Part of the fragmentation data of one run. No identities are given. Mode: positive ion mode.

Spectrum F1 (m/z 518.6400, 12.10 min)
pic 89.0644 / 95
pic 99.0828 / 27
pic 144.0663 / 31
pic 188.0965 / 34
pic 247.7193 / 43
pic 295.1882 / 31
pic 307.1391 / 47
pic 331.1270 / 30
pic 341.0167 / 31
pic 360.3373 / 38
pic 367.2007 / 39
pic 377.2191 / 27
pic 380.1981 / 31
pic 407.1943 / 40
pic 472.3868 / 27
pic 473.3493 / 31
pic 477.2565 / 44
pic 477.5046 / 40
pic 477.8557 / 36
pic 478.3098 / 38
pic 479.3401 / 30
pic 497.9558 / 100
pic 499.3630 / 31

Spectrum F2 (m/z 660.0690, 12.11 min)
pic 89.0551 / 37
pic 140.0634 / 36
pic 174.1209 / 39
pic 221.1532 / 53
pic 229.0557 / 73
pic 358.1957 / 51
pic 369.1917 / 39
pic 380.7385 / 37
pic 388.2071 / 39
pic 431.2984 / 56
pic 468.1891 / 53
pic 473.0486 / 37
pic 479.4041 / 51
pic 491.2569 / 39
pic 492.2705 / 36
pic 492.3286 / 42
pic 500.3029 / 44
pic 516.3461 / 51
pic 535.3667 / 42
pic 537.0794 / 39
pic 557.9644 / 36
pic 581.4396 / 39
pic 593.3006 / 41
pic 607.3649 / 46
pic 625.4305 / 75
pic 626.9036 / 44
pic 627.4224 / 56
pic 637.2977 / 47
pic 651.4074 / 100

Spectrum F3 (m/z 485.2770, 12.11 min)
pic 133.0888 / 42
pic 136.9173 / 40
pic 173.0950 / 34
pic 181.0308 / 37
pic 183.9877 / 31
pic 193.0853 / 39
pic 208.0911 / 29
pic 220.0738 / 31
pic 226.1136 / 42
pic 239.2367 / 29
pic 239.7296 / 28
pic 313.2461 / 36
pic 317.0170 / 34
pic 335.1306 / 59
pic 368.1139 / 33
pic 368.2081 / 28
pic 386.2404 / 50
pic 393.3518 / 33
pic 401.2209 / 33
pic 428.2979 / 34
pic 439.2839 / 36
pic 444.3562 / 39
pic 456.1440 / 36
pic 457.3520 / 31
pic 465.2558 / 54
pic 483.2950 / 28
pic 485.2831 / 100

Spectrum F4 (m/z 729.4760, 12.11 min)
pic 89.0646 / 4
pic 101.0794 / 4
pic 157.1171 / 2
pic 305.1391 / 2
pic 311.2975 / 2
pic 326.1753 / 3
pic 336.0033 / 2
pic 363.1520 / 2
pic 365.1938 / 2
pic 368.1126 / 2
pic 369.3450 / 2
pic 385.1749 / 2
pic 403.8864 / 2
pic 430.2882 / 2
pic 450.3268 / 2
pic 505.2265 / 2
pic 584.3341 / 2
pic 592.0316 / 2
pic 628.1801 / 2
pic 629.1136 / 2
pic 632.3689 / 2
pic 658.6839 / 2
pic 681.3013 / 2
pic 684.0378 / 2
pic 685.4218 / 2
pic 693.3754 / 3
pic 695.4355 / 2
pic 695.9214 / 2
pic 721.6008 / 2
pic 729.4816 / 100

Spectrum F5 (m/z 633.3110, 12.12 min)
pic 96.0979 / 24
pic 112.1066 / 31
pic 166.0915 / 67
pic 193.1139 / 29
pic 201.1137 / 29
pic 224.1210 / 26
pic 229.1371 / 26
pic 240.2819 / 31
pic 243.1248 / 68
pic 246.1204 / 24
pic 293.2143 / 25
pic 318.1245 / 26
pic 351.1503 / 30
pic 381.8150 / 100
pic 409.2558 / 29
pic 425.3432 / 31
pic 445.0989 / 48
pic 470.3584 / 27
pic 475.3261 / 26
pic 513.3567 / 24
pic 548.5881 / 32
pic 550.1994 / 24
pic 554.9182 / 24
pic 573.1196 / 24
pic 575.4207 / 24
pic 587.8178 / 35
pic 591.8950 / 33
pic 598.4249 / 46
pic 604.3877 / 33
pic 612.0473 / 52

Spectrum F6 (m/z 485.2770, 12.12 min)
pic 80.9482 / 26
pic 133.0953 / 50
pic 137.0953 / 23
pic 154.0626 / 26
pic 166.1725 / 26
pic 171.0134 / 44
pic 193.0665 / 24
pic 207.1005 / 31
pic 228.1514 / 26
pic 316.1049 / 38
pic 350.7231 / 31
pic 359.1193 / 35
pic 359.1482 / 100
pic 362.1854 / 36
pic 365.2214 / 27
pic 367.1884 / 54
pic 371.1119 / 31
pic 392.1411 / 28
pic 398.2200 / 24
pic 407.2278 / 26
pic 441.3770 / 31
pic 442.3705 / 26
pic 444.3612 / 50
pic 445.2379 / 26
pic 445.3066 / 31
pic 458.2759 / 32
pic 469.2193 / 26
pic 477.2225 / 24

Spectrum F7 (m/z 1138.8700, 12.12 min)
pic 115.0755 / 18
pic 117.0823 / 24
pic 117.0883 / 41
pic 117.1004 / 100
pic 134.0853 / 18
pic 136.1130 / 29
pic 175.1337 / 70
pic 233.1819 / 68
pic 349.2535 / 26
pic 349.2697 / 19
pic 407.2996 / 38
pic 466.3423 / 19
pic 467.2383 / 16
pic 677.3642 / 26
pic 716.4800 / 49
pic 760.4729 / 25
pic 816.7119 / 19
pic 839.2309 / 37
pic 927.6360 / 18
pic 949.6914 / 29
pic 959.7805 / 18
pic 1094.4183 / 21
pic 1096.9321 / 21
pic 1117.6907 / 16
pic 1118.9360 / 16
pic 1119.9825 / 18
pic 1121.8459 / 23
pic 1122.8599 / 21

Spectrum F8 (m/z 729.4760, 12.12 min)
pic 88.0479 / 2
pic 117.0919 / 4
pic 117.1049 / 4
pic 160.1495 / 4
pic 221.1429 / 2
pic 288.1698 / 2
pic 301.1606 / 3
pic 383.1140 / 2
pic 425.3114 / 2
pic 448.2065 / 2
pic 473.2262 / 2
pic 487.1118 / 2
pic 487.1761 / 2
pic 509.1297 / 2
pic 534.3665 / 2
pic 545.1046 / 4
pic 556.1700 / 2
pic 599.6780 / 2
pic 638.0338 / 2
pic 656.7631 / 3
pic 664.2554 / 2
pic 667.9200 / 2
pic 678.9407 / 2
pic 695.4441 / 7
pic 695.9450 / 6
pic 696.4572 / 4
pic 700.9665 / 8
pic 712.5189 / 3
pic 729.4848 / 100

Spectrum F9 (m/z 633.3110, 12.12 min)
pic 87.0821 / 3
pic 161.0272 / 8
pic 171.9759 / 6
pic 242.0871 / 4
pic 273.1382 / 3
pic 274.1143 / 4
pic 281.1726 / 4
pic 283.1102 / 3
pic 309.2116 / 3
pic 342.7543 / 4
pic 346.2848 / 3
pic 351.1758 / 4
pic 419.2121 / 4
pic 450.2140 / 3
pic 452.1536 / 4
pic 464.2032 / 3
pic 484.2990 / 4
pic 496.3955 / 4
pic 499.9768 / 4
pic 501.3241 / 3
pic 536.4345 / 8
pic 545.3139 / 3
pic 547.3916 / 4
pic 573.4568 / 4
pic 591.2307 / 4
pic 597.7158 / 20
pic 599.8513 / 4
pic 605.3416 / 4
pic 612.0555 / 4
pic 616.5344 / 3
pic 619.0483 / 4
pic 633.3185 / 100

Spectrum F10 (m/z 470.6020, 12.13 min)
pic 83.0816 / 41
pic 89.0602 / 43
pic 133.0882 / 94
pic 158.9646 / 41
pic 159.0830 / 67
pic 178.1218 / 43
pic 185.0137 / 43
pic 187.1468 / 43
pic 246.0728 / 43
pic 249.0635 / 41
pic 277.0819 / 48
pic 297.0472 / 43
pic 297.2182 / 41
pic 320.2399 / 46
pic 323.2838 / 85
pic 326.8817 / 52
pic 328.1315 / 67
pic 344.2404 / 50
pic 370.1941 / 43
pic 383.9792 / 46
pic 387.9572 / 48
pic 413.1136 / 43
pic 429.3234 / 100
pic 431.0898 / 83

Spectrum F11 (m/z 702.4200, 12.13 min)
pic 73.0659 / 71
pic 89.0608 / 46
pic 99.0845 / 29
pic 161.1207 / 30
pic 168.1014 / 40
pic 173.0894 / 38
pic 177.1135 / 32
pic 188.0977 / 29
pic 265.1605 / 35
pic 281.2529 / 38
pic 353.2066 / 35
pic 357.6638 / 29
pic 358.3387 / 36
pic 405.2171 / 30
pic 454.0417 / 39
pic 460.3127 / 61
pic 488.9177 / 36
pic 496.3297 / 30
pic 506.0803 / 29
pic 508.9510 / 38
pic 516.9993 / 36
pic 553.5297 / 35
pic 565.3142 / 36
pic 628.8224 / 45
pic 649.5066 / 29
pic 672.9408 / 29
pic 673.4131 / 100
pic 673.4601 / 30
pic 684.0948 / 39
pic 692.6630 / 32
pic 700.1664 / 27

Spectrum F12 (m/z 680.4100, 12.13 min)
pic 87.0487 / 36
pic 98.1076 / 40
pic 101.0985 / 49
pic 133.0814 / 49
pic 133.0858 / 92
pic 147.1194 / 61
pic 224.0232 / 95
pic 262.1546 / 37
pic 335.2043 / 57
pic 356.8190 / 51
pic 383.3388 / 42
pic 419.1555 / 49
pic 441.3430 / 66
pic 460.0743 / 49
pic 477.3143 / 79
pic 491.3276 / 76
pic 563.4160 / 100
pic 563.7322 / 70
pic 566.2167 / 46
pic 583.3755 / 75
pic 619.9455 / 51
pic 639.2593 / 37
pic 650.9094 / 43
pic 651.9315 / 61
pic 666.4165 / 37
pic 667.5688 / 49

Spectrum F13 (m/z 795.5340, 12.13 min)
pic 111.1131 / 1
pic 149.0712 / 2
pic 187.0972 / 2
pic 219.1025 / 3
pic 221.1277 / 2
pic 256.8798 / 1
pic 291.1345 / 1
pic 291.2410 / 1
pic 364.2312 / 1
pic 441.2888 / 1
pic 464.1848 / 2
pic 475.7067 / 2
pic 484.8329 / 1
pic 490.3764 / 2
pic 522.5350 / 1
pic 573.3107 / 2
pic 583.3789 / 5
pic 583.3947 / 3
pic 584.3997 / 2
pic 586.4020 / 2
pic 600.6046 / 2
pic 600.8223 / 1
pic 655.4262 / 2
pic 674.4108 / 2
pic 679.4524 / 1
pic 686.9872 / 1
pic 696.2505 / 1
pic 709.9172 / 4
pic 711.9203 / 2
pic 738.4692 / 1
pic 752.3346 / 1
pic 766.3065 / 1
pic 766.5081 / 1
pic 777.5645 / 1
pic 795.5408 / 100

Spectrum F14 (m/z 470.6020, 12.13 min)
pic 101.0992 / 31
pic 123.1138 / 34
pic 134.0311 / 33
pic 145.1008 / 36
pic 150.0254 / 38
pic 177.0770 / 30
pic 207.0640 / 81
pic 223.1750 / 100
pic 233.1250 / 39
pic 249.0377 / 33
pic 269.1549 / 33
pic 276.1220 / 30
pic 290.1881 / 30
pic 303.1836 / 31
pic 315.1508 / 31
pic 327.1119 / 34
pic 329.1709 / 31
pic 370.1696 / 34
pic 405.8649 / 31
pic 413.2621 / 52
pic 428.3250 / 31
pic 428.6723 / 52
pic 429.2872 / 42
pic 429.3368 / 30
pic 430.2011 / 39
pic 446.6738 / 34
pic 452.1979 / 28
pic 454.4191 / 52

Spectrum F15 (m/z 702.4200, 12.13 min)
pic 59.0452 / 28
pic 80.0612 / 29
pic 90.0658 / 25
pic 117.0887 / 30
pic 133.0911 / 44
pic 175.1319 / 29
pic 177.1124 / 17
pic 177.1241 / 18
pic 186.1360 / 100
pic 189.1173 / 27
pic 223.0616 / 16
pic 233.1782 / 22
pic 249.1690 / 20
pic 335.1291 / 28
pic 358.3352 / 18
pic 421.1446 / 20
pic 442.2845 / 18
pic 443.0922 / 40
pic 457.7424 / 22
pic 469.4359 / 17
pic 494.3055 / 18
pic 521.3810 / 19
pic 550.1674 / 18
pic 558.4644 / 18
pic 569.4576 / 20
pic 597.0653 / 19
pic 633.4328 / 31
pic 641.4882 / 22
pic 672.4355 / 17
pic 672.9311 / 87
pic 691.5947 / 26

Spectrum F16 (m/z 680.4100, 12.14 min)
pic 89.0602 / 2
pic 104.1039 / 1
pic 111.1253 / 2
pic 155.0984 / 2
pic 175.0308 / 2
pic 177.1142 / 2
pic 286.7079 / 3
pic 309.1820 / 4
pic 314.2770 / 2
pic 314.3283 / 1
pic 323.2916 / 2
pic 367.1860 / 1
pic 373.2014 / 2
pic 393.2264 / 4
pic 448.1985 / 3
pic 453.3862 / 2
pic 464.1749 / 2
pic 488.3103 / 1
pic 557.2455 / 1
pic 567.8249 / 1
pic 594.8727 / 1
pic 596.4456 / 2
pic 600.3200 / 2
pic 641.2988 / 1
pic 650.9127 / 2
pic 651.3947 / 1
pic 651.4199 / 1
pic 651.9099 / 2
pic 667.6334 / 2
pic 680.4197 / 100

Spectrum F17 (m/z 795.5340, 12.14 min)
pic 133.0833 / 2
pic 145.0589 / 2
pic 245.1399 / 2
pic 274.9728 / 2
pic 347.2379 / 2
pic 367.2533 / 2
pic 368.2673 / 3
pic 426.2593 / 2
pic 457.0266 / 2
pic 465.3826 / 2
pic 514.3793 / 3
pic 521.3394 / 2
pic 535.3324 / 3
pic 536.4220 / 2
pic 583.3861 / 3
pic 586.3778 / 2
pic 626.7261 / 2
pic 650.5065 / 2
pic 660.3669 / 2
pic 672.4324 / 2
pic 681.0737 / 2
pic 683.3011 / 4
pic 695.2625 / 3
pic 713.9606 / 2
pic 719.4036 / 2
pic 728.9189 / 2
pic 738.4811 / 4
pic 738.9598 / 2
pic 768.5043 / 2
pic 773.1616 / 3
pic 776.4850 / 3
pic 795.5383 / 100

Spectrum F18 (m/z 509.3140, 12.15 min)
pic 79.0537 / 45
pic 89.0669 / 81
pic 134.0919 / 47
pic 182.0340 / 62
pic 232.1111 / 100
pic 235.1044 / 43
pic 256.9391 / 51
pic 265.0358 / 43
pic 273.0976 / 40
pic 273.1340 / 51
pic 283.1732 / 55
pic 289.1784 / 40
pic 311.2856 / 40
pic 327.2422 / 43
pic 327.7130 / 45
pic 353.2464 / 47
pic 373.1978 / 43
pic 375.0381 / 40
pic 385.1762 / 38
pic 409.2233 / 38
pic 427.2119 / 53
pic 427.2458 / 53
pic 428.2137 / 40
pic 449.2832 / 57
pic 452.3240 / 45
pic 465.1957 / 40
pic 469.2790 / 47
pic 469.3832 / 53
pic 475.7710 / 55
pic 488.7957 / 47
pic 489.3153 / 45

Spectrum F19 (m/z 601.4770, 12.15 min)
pic 139.1115 / 14
pic 156.0671 / 18
pic 174.9861 / 17
pic 217.0756 / 13
pic 226.1820 / 22
pic 237.2121 / 20
pic 238.0632 / 21
pic 264.1557 / 18
pic 264.1744 / 100
pic 269.1775 / 15
pic 271.2042 / 15
pic 279.1646 / 14
pic 331.7091 / 16
pic 392.2212 / 14
pic 431.8896 / 15
pic 433.2749 / 22
pic 445.2821 / 16
pic 475.3416 / 16
pic 475.5388 / 23
pic 561.2230 / 29
pic 565.3229 / 18
pic 582.3706 / 15
pic 582.6998 / 33
pic 583.4542 / 15
pic 585.3312 / 27

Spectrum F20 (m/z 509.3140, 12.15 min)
pic 57.0696 / 50
pic 100.1057 / 43
pic 109.0980 / 45
pic 149.0234 / 45
pic 164.0818 / 48
pic 196.8723 / 57
pic 254.8361 / 100
pic 256.2014 / 55
pic 270.1344 / 60
pic 279.0318 / 43
pic 334.9797 / 88
pic 338.9610 / 48
pic 344.1276 / 45
pic 367.1874 / 64
pic 395.2910 / 43
pic 402.9926 / 67
pic 408.1369 / 43
pic 411.3713 / 45
pic 426.2277 / 43
pic 427.2336 / 43
pic 429.2574 / 64
pic 449.1719 / 50
pic 454.3138 / 60
pic 462.6574 / 45
pic 464.2504 / 43
pic 469.3799 / 45
pic 500.4380 / 48

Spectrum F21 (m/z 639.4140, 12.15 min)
pic 131.0692 / 31
pic 144.0739 / 40
pic 144.0793 / 72
pic 156.9592 / 35
pic 188.1091 / 25
pic 200.1648 / 29
pic 263.1248 / 26
pic 270.2095 / 25
pic 273.1198 / 33
pic 279.1651 / 30
pic 280.9970 / 33
pic 302.2055 / 30
pic 413.0744 / 43
pic 487.3357 / 31
pic 510.3426 / 27
pic 530.3832 / 26
pic 550.2179 / 31
pic 567.3893 / 30
pic 573.8528 / 42
pic 587.7183 / 100
pic 594.3812 / 47
pic 598.9479 / 28
pic 606.3801 / 25
pic 611.4036 / 26

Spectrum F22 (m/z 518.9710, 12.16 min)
pic 192.0416 / 20
pic 199.9988 / 21
pic 244.1693 / 35
pic 254.2191 / 19
pic 267.1430 / 26
pic 272.0285 / 19
pic 293.2056 / 19
pic 312.1023 / 25
pic 312.1812 / 25
pic 330.1469 / 21
pic 341.0179 / 19
pic 379.1911 / 54
pic 386.2378 / 21
pic 394.2323 / 21
pic 399.2236 / 20
pic 407.1901 / 19
pic 415.2538 / 19
pic 416.2153 / 21
pic 418.4046 / 20
pic 430.1786 / 19
pic 431.3385 / 47
pic 458.3123 / 25
pic 479.3582 / 100
pic 501.3137 / 24
pic 501.4440 / 19

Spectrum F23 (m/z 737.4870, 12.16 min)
pic 59.0545 / 6
pic 140.0713 / 2
pic 149.0965 / 2
pic 157.1222 / 2
pic 177.1122 / 3
pic 178.1352 / 3
pic 266.1511 / 2
pic 354.3424 / 3
pic 374.2982 / 2
pic 461.2635 / 2
pic 464.3799 / 2
pic 551.3693 / 2
pic 563.8962 / 2
pic 568.9811 / 2
pic 611.7278 / 4
pic 613.3251 / 2
pic 628.8940 / 4
pic 632.7593 / 2
pic 634.4528 / 2
pic 638.3729 / 3
pic 638.3987 / 3
pic 650.4141 / 2
pic 671.1497 / 3
pic 675.3248 / 2
pic 678.3675 / 2
pic 697.1398 / 2
pic 700.9616 / 2
pic 719.4221 / 2
pic 737.4927 / 100

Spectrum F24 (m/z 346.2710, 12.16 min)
pic 91.0539 / 100
pic 149.1158 / 18
pic 159.0756 / 16
pic 160.0188 / 19
pic 162.1299 / 25
pic 164.9145 / 15
pic 178.1567 / 16
pic 190.0508 / 16
pic 191.0638 / 20
pic 192.0993 / 15
pic 193.0690 / 19
pic 205.1340 / 17
pic 207.1453 / 17
pic 207.9966 / 26
pic 259.2593 / 18
pic 264.2390 / 21
pic 265.1606 / 33
pic 301.1369 / 22
pic 301.1727 / 19
pic 329.1671 / 17
pic 330.2347 / 47
pic 330.2619 / 17
pic 346.2674 / 63

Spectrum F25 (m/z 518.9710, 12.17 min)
pic 111.0805 / 48
pic 116.0882 / 48
pic 133.1050 / 43
pic 164.9312 / 50
pic 234.1491 / 64
pic 239.2409 / 50
pic 316.1414 / 45
pic 319.1004 / 48
pic 320.1385 / 43
pic 325.2005 / 43
pic 349.2360 / 45
pic 351.1388 / 48
pic 367.1863 / 52
pic 369.0042 / 48
pic 377.2270 / 43
pic 390.7482 / 57
pic 397.1074 / 43
pic 398.0471 / 50
pic 415.2689 / 45
pic 421.2673 / 79
pic 437.8601 / 43
pic 459.2066 / 76
pic 471.2578 / 86
pic 478.3539 / 79
pic 479.3179 / 100
pic 479.3539 / 43
pic 502.2683 / 45

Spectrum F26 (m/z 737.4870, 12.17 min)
pic 113.0623 / 30
pic 149.1344 / 59
pic 194.0099 / 81
pic 259.0870 / 23
pic 306.1882 / 36
pic 308.1903 / 80
pic 402.1502 / 28
pic 423.2186 / 34
pic 427.1229 / 28
pic 469.3270 / 48
pic 471.3189 / 36
pic 525.9782 / 100
pic 526.1118 / 23
pic 547.7064 / 24
pic 581.8742 / 30
pic 584.8873 / 35
pic 587.1950 / 28
pic 605.4082 / 24
pic 618.7731 / 36
pic 637.3590 / 49
pic 650.9159 / 26
pic 654.9609 / 23
pic 657.3998 / 33
pic 658.2806 / 44
pic 673.2633 / 23
pic 678.8989 / 26
pic 680.3303 / 26
pic 680.4690 / 34
pic 697.3420 / 31
pic 700.9608 / 26
pic 707.9626 / 29

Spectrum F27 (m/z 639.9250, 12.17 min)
pic 89.0572 / 7
pic 109.1023 / 7
pic 111.1213 / 10
pic 166.0841 / 7
pic 186.0797 / 7
pic 259.1801 / 9
pic 276.0309 / 8
pic 283.2635 / 11
pic 330.1957 / 10
pic 380.6879 / 8
pic 413.1802 / 9
pic 431.3116 / 7
pic 497.3088 / 16
pic 515.2960 / 7
pic 519.9783 / 10
pic 548.2733 / 10
pic 557.3239 / 7
pic 557.8342 / 7
pic 583.4067 / 10
pic 599.3422 / 8
pic 606.4028 / 100
pic 606.8942 / 48
pic 612.8970 / 7
pic 622.2324 / 10
pic 622.4204 / 7
pic 622.5602 / 15
pic 624.8614 / 7

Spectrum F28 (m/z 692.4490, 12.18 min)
pic 62.9817 / 28
pic 117.0893 / 21
pic 117.0976 / 37
pic 200.9564 / 24
pic 226.9595 / 34
pic 229.1590 / 26
pic 233.1689 / 23
pic 236.1199 / 22
pic 287.1864 / 20
pic 319.2130 / 21
pic 361.2187 / 33
pic 369.3645 / 28
pic 374.2477 / 31
pic 391.2466 / 24
pic 403.1503 / 33
pic 415.3346 / 24
pic 452.2890 / 32
pic 462.9989 / 26
pic 488.8145 / 48
pic 505.2999 / 38
pic 508.2609 / 33
pic 510.1607 / 29
pic 550.4832 / 59
pic 551.5081 / 22
pic 553.3227 / 29
pic 563.5611 / 24
pic 598.4836 / 20
pic 609.3962 / 51
pic 620.8738 / 24
pic 650.4224 / 100
pic 650.9223 / 41
pic 658.9228 / 26
pic 674.8871 / 21
pic 681.1087 / 20
pic 681.4495 / 91
pic 685.4518 / 27

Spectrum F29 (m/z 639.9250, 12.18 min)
pic 89.0585 / 9
pic 114.0760 / 29
pic 163.1162 / 9
pic 186.1299 / 9
pic 283.2626 / 15
pic 319.1459 / 8
pic 360.2433 / 21
pic 378.7845 / 10
pic 380.7731 / 13
pic 426.7518 / 18
pic 432.2446 / 8
pic 443.0813 / 10
pic 465.2972 / 8
pic 469.8798 / 10
pic 515.2595 / 11
pic 547.3278 / 9
pic 599.9016 / 10
pic 606.3946 / 100
pic 606.4254 / 45
pic 606.8945 / 52
pic 606.9399 / 15
pic 607.3882 / 11
pic 628.3748 / 9
pic 635.1130 / 12
pic 639.9301 / 16

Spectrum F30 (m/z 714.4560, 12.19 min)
pic 113.1392 / 5
pic 117.0859 / 2
pic 210.2198 / 5
pic 273.1155 / 3
pic 276.1922 / 3
pic 289.0978 / 4
pic 299.8130 / 4
pic 312.2716 / 6
pic 381.2685 / 2
pic 395.3262 / 4
pic 408.1820 / 4
pic 418.0678 / 3
pic 463.2871 / 2
pic 471.2395 / 4
pic 481.2775 / 3
pic 496.3570 / 4
pic 537.8446 / 8
pic 568.0003 / 3
pic 575.3946 / 2
pic 584.3771 / 3
pic 587.3690 / 2
pic 595.8729 / 4
pic 616.6728 / 5
pic 655.4500 / 2
pic 671.4677 / 3
pic 675.3047 / 4
pic 678.9530 / 2
pic 679.6561 / 3
pic 714.4603 / 100

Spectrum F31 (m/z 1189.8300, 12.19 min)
pic 568.3969 / 55
pic 858.8834 / 47
pic 862.2220 / 100
pic 863.8713 / 47
pic 981.0925 / 61
pic 1063.9974 / 66
pic 1085.7509 / 58
pic 1121.0542 / 50
pic 1122.9683 / 47

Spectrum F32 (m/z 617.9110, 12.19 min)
pic 99.0312 / 6
pic 104.0754 / 8
pic 105.0737 / 13
pic 201.0558 / 5
pic 216.0658 / 6
pic 368.2211 / 5
pic 397.3220 / 8
pic 411.3755 / 8
pic 474.3026 / 9
pic 521.3898 / 7
pic 524.8493 / 5
pic 549.5036 / 7
pic 552.3630 / 10
pic 569.3884 / 5
pic 577.4003 / 6
pic 583.3980 / 10
pic 583.8774 / 8
pic 583.9017 / 12
pic 584.3827 / 100
pic 584.8628 / 6
pic 584.8937 / 38
pic 585.3849 / 9
pic 589.3607 / 12
pic 594.3680 / 6

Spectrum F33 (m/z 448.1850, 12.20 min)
pic 95.0907 / 5
pic 107.0847 / 7
pic 109.0718 / 11
pic 131.1236 / 8
pic 135.0951 / 5
pic 142.9393 / 5
pic 189.0592 / 5
pic 240.0824 / 5
pic 252.1405 / 5
pic 277.1724 / 7
pic 333.1565 / 7
pic 336.2709 / 6
pic 367.1765 / 24
pic 367.1930 / 23
pic 367.2104 / 5
pic 369.2768 / 5
pic 369.3010 / 100
pic 389.2237 / 7
pic 403.1810 / 7
pic 407.2997 / 5
pic 417.2746 / 7
pic 418.3069 / 8
pic 430.3744 / 5

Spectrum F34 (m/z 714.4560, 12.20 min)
pic 53.8916 / 3
pic 117.0802 / 6
pic 175.1284 / 2
pic 187.1137 / 2
pic 215.1418 / 4
pic 233.1748 / 7
pic 241.1032 / 2
pic 261.1968 / 2
pic 323.3374 / 2
pic 328.2843 / 3
pic 331.1904 / 4
pic 335.2144 / 6
pic 392.2571 / 4
pic 394.1557 / 3
pic 398.2688 / 2
pic 429.1551 / 2
pic 475.7552 / 5
pic 476.3289 / 2
pic 493.2735 / 3
pic 517.3632 / 7
pic 540.3117 / 5
pic 548.5139 / 3
pic 655.4535 / 5
pic 671.3519 / 2
pic 675.0501 / 2
pic 678.4553 / 3
pic 697.4514 / 3
pic 714.4643 / 100

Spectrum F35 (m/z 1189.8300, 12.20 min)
pic 393.1624 / 3
pic 553.8752 / 2
pic 596.3817 / 3
pic 656.5023 / 7
pic 754.2111 / 3
pic 774.3681 / 4
pic 782.5628 / 4
pic 811.3021 / 4
pic 819.2648 / 2
pic 854.7878 / 3
pic 872.4844 / 3
pic 878.9555 / 7
pic 883.5969 / 6
pic 884.8757 / 3
pic 891.0583 / 3
pic 921.2324 / 2
pic 949.5255 / 3
pic 960.2581 / 3
pic 1040.0212 / 3
pic 1122.9751 / 6
pic 1138.7360 / 3
pic 1180.6198 / 3
pic 1189.8137 / 100

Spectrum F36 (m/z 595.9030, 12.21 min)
pic 117.0911 / 16
pic 198.8687 / 11
pic 217.1613 / 14
pic 231.1254 / 12
pic 281.0507 / 11
pic 297.2817 / 19
pic 323.1656 / 15
pic 336.1033 / 26
pic 437.1577 / 14
pic 443.3057 / 18
pic 445.2851 / 14
pic 458.7501 / 11
pic 479.2614 / 10
pic 497.2832 / 16
pic 505.4150 / 10
pic 507.3616 / 10
pic 552.2753 / 13
pic 555.3206 / 10
pic 562.3691 / 100
pic 562.8613 / 18
pic 563.3729 / 11
pic 568.0366 / 13
pic 573.3595 / 19

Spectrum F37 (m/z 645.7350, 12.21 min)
pic 59.0467 / 2
pic 176.1414 / 4
pic 177.1219 / 6
pic 239.1515 / 3
pic 299.0554 / 2
pic 301.1991 / 3
pic 347.1535 / 2
pic 452.1581 / 3
pic 455.2867 / 9
pic 519.2958 / 2
pic 545.3785 / 3
pic 545.4550 / 2
pic 547.4371 / 2
pic 562.3553 / 3
pic 597.4110 / 2
pic 604.3519 / 3
pic 626.0671 / 4
pic 634.6736 / 2
pic 645.7418 / 100

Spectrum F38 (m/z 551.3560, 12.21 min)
pic 89.0620 / 100
pic 133.1044 / 34
pic 135.1058 / 31
pic 157.1009 / 45
pic 158.1059 / 30
pic 188.1014 / 51
pic 239.2374 / 28
pic 262.1405 / 41
pic 289.1588 / 25
pic 380.1620 / 32
pic 383.1769 / 42
pic 394.3162 / 38
pic 399.2700 / 27
pic 403.2419 / 25
pic 413.0330 / 25
pic 434.7185 / 62
pic 450.7959 / 39
pic 488.3458 / 67
pic 507.4144 / 37
pic 518.3319 / 67
pic 527.3813 / 27
pic 547.9221 / 54

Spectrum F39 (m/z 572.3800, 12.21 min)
pic 89.0673 / 22
pic 117.0924 / 51
pic 117.0996 / 11
pic 157.1055 / 17
pic 158.1320 / 17
pic 166.0869 / 10
pic 175.1377 / 38
pic 177.1247 / 11
pic 219.1600 / 10
pic 226.7444 / 10
pic 255.1605 / 16
pic 276.2736 / 15
pic 316.2744 / 15
pic 320.2155 / 10
pic 332.2151 / 20
pic 371.2403 / 14
pic 377.2167 / 20
pic 389.2539 / 20
pic 447.2901 / 44
pic 448.2758 / 10
pic 448.2903 / 15
pic 451.1335 / 12
pic 471.3270 / 12
pic 477.3153 / 34
pic 540.3556 / 15
pic 540.9009 / 13
pic 563.3987 / 34
pic 564.3836 / 13
pic 572.3816 / 100

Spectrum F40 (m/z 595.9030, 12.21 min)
pic 101.0972 / 13
pic 116.1045 / 14
pic 140.0726 / 16
pic 175.1488 / 14
pic 230.1218 / 35
pic 256.1693 / 12
pic 297.2762 / 32
pic 345.1847 / 22
pic 367.1816 / 12
pic 369.3094 / 16
pic 414.3113 / 12
pic 511.3784 / 12
pic 523.1210 / 14
pic 535.5172 / 13
pic 554.8449 / 13
pic 555.3416 / 14
pic 560.0892 / 15
pic 562.3611 / 100
pic 562.8769 / 57
pic 568.3690 / 33
pic 577.4346 / 12
pic 578.3182 / 14
pic 579.3550 / 23

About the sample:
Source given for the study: cover crops
Preparation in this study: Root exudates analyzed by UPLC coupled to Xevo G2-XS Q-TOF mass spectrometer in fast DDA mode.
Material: root exudate
Study: CoverCrop RootExudates LCMS/MS DDA
